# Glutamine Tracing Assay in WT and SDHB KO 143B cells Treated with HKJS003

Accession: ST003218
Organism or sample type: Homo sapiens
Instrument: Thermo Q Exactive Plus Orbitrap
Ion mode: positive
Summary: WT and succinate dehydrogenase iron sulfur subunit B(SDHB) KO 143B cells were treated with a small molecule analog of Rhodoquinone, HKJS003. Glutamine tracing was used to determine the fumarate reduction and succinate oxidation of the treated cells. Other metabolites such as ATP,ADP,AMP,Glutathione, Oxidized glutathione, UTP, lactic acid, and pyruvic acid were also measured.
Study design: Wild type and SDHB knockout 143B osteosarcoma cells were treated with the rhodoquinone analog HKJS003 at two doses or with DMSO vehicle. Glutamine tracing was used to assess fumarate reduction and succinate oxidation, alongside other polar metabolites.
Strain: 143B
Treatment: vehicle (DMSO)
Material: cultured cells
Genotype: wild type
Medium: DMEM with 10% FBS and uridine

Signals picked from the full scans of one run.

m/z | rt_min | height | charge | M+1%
389.057 | 7.64 | 1.4e5 | - | -
181.038 | 7.64 | 1.2e5 | - | -
607.061 | 7.64 | 1.2e5 | - | -
605.063 | 7.64 | 1.1e5 | - | -
214.099 | 7.64 | 1.0e5 | - | -
199.133 | 7.64 | 8.6e4 | - | -
743.096 | 7.64 | 7.9e4 | - | -
603.066 | 7.64 | 6.9e4 | - | -
313.108 | 7.64 | 6.1e4 | - | -
452.045 | 7.64 | 4.9e4 | - | -
285.047 | 7.66 | 3.5e5 | - | -
342.044 | 7.66 | 3.0e5 | - | -
503.052 | 7.66 | 2.7e5 | - | -
283.050 | 7.66 | 2.1e5 | - | -
450.048 | 7.66 | 2.1e5 | - | -
707.076 | 7.66 | 1.7e5 | - | -
554.057 | 7.66 | 1.1e5 | - | -
741.099 | 7.66 | 1.0e5 | - | -
552.060 | 7.66 | 1.0e5 | - | -
721.056 | 7.66 | 9.7e4 | - | -
505.049 | 7.66 | 9.2e4 | - | -
739.102 | 7.66 | 8.6e4 | - | -
344.042 | 7.66 | 8.5e4 | - | -
289.041 | 7.66 | 7.6e4 | - | -
79.229 | 7.66 | 6.6e4 | - | -
366.082 | 7.66 | 6.4e4 | - | -
158.981 | 7.66 | 5.9e4 | - | -
79.007 | 7.66 | 5.6e4 | - | -
79.451 | 7.66 | 5.0e4 | - | -
118.069 | 7.66 | 4.3e4 | - | -
274.092 | 7.69 | 2.3e5 | - | -
308.091 | 7.69 | 1.2e5 | - | -
612.183 | 7.69 | 9.0e4 | - | -
108.058 | 7.69 | 6.4e4 | - | -
184.133 | 7.69 | 5.0e4 | - | -
212.212 | 7.69 | 4.3e4 | - | -
252.108 | 7.71 | 1.9e5 | - | -
198.011 | 7.71 | 1.6e5 | - | -
292.103 | 7.71 | 1.1e5 | - | -
162.076 | 7.71 | 9.2e4 | - | -
141.007 | 7.71 | 7.8e4 | - | -
253.105 | 7.71 | 6.3e4 | - | -
236.165 | 7.71 | 4.5e4 | - | -
239.139 | 7.74 | 2.4e5 | - | -
191.103 | 7.74 | 1.6e5 | - | -
196.073 | 7.74 | 7.4e4 | - | -
297.243 | 7.74 | 7.3e4 | - | -
213.094 | 7.74 | 7.1e4 | - | -
205.119 | 7.74 | 6.9e4 | - | -
174.088 | 7.74 | 6.8e4 | - | -
136.079 | 7.74 | 6.4e4 | - | -
118.091 | 7.74 | 4.8e4 | - | -
288.153 | 7.74 | 4.5e4 | - | -
400.245 | 7.74 | 4.4e4 | - | -
307.026 | 7.76 | 1.5e5 | - | -
182.033 | 7.76 | 1.1e5 | - | -
187.108 | 7.76 | 9.9e4 | - | -
271.133 | 7.76 | 7.8e4 | - | -
211.109 | 7.76 | 7.1e4 | - | -
271.146 | 7.76 | 7.1e4 | - | -
172.146 | 7.76 | 5.9e4 | - | -
188.128 | 7.76 | 5.7e4 | - | -
213.185 | 7.76 | 4.5e4 | - | -
105.070 | 7.76 | 4.0e4 | - | -
280.163 | 7.76 | 3.7e4 | - | -
283.075 | 7.78 | 1.6e5 | - | -
167.107 | 7.78 | 1.5e5 | - | -
311.139 | 7.78 | 1.4e5 | - | -
304.101 | 7.78 | 1.3e5 | - | -
252.989 | 7.78 | 1.1e5 | - | -
299.053 | 7.78 | 9.1e4 | - | -
349.118 | 7.78 | 8.7e4 | - | -
216.981 | 7.78 | 7.8e4 | - | -
211.133 | 7.78 | 4.6e4 | - | -
168.102 | 7.78 | 4.6e4 | - | -
148.043 | 7.81 | 2.4e5 | - | -
332.095 | 7.81 | 2.2e5 | - | -
310.113 | 7.81 | 2.0e5 | - | -
106.087 | 7.81 | 1.8e5 | - | -
274.188 | 7.81 | 1.6e5 | - | -
177.069 | 7.81 | 1.6e5 | - | -
424.116 | 7.81 | 1.4e5 | - | -
338.182 | 7.81 | 1.3e5 | - | -
305.070 | 7.81 | 1.0e5 | - | -
220.170 | 7.81 | 7.6e4 | - | -
120.056 | 7.81 | 6.3e4 | - | -
251.186 | 7.81 | 6.1e4 | - | -
354.077 | 7.81 | 6.0e4 | - | -
380.151 | 7.83 | 4.3e5 | 1 | 27
176.092 | 7.83 | 4.1e5 | - | -
142.048 | 7.83 | 3.4e5 | - | -
252.144 | 7.83 | 3.3e5 | - | -
390.106 | 7.83 | 3.0e5 | - | -
246.181 | 7.83 | 2.4e5 | - | -
198.043 | 7.83 | 2.3e5 | - | -
120.061 | 7.83 | 2.0e5 | - | -
436.084 | 7.83 | 1.7e5 | - | -
402.133 | 7.83 | 1.6e5 | - | -
261.093 | 7.83 | 1.6e5 | - | -
180.062 | 7.83 | 1.6e5 | - | -
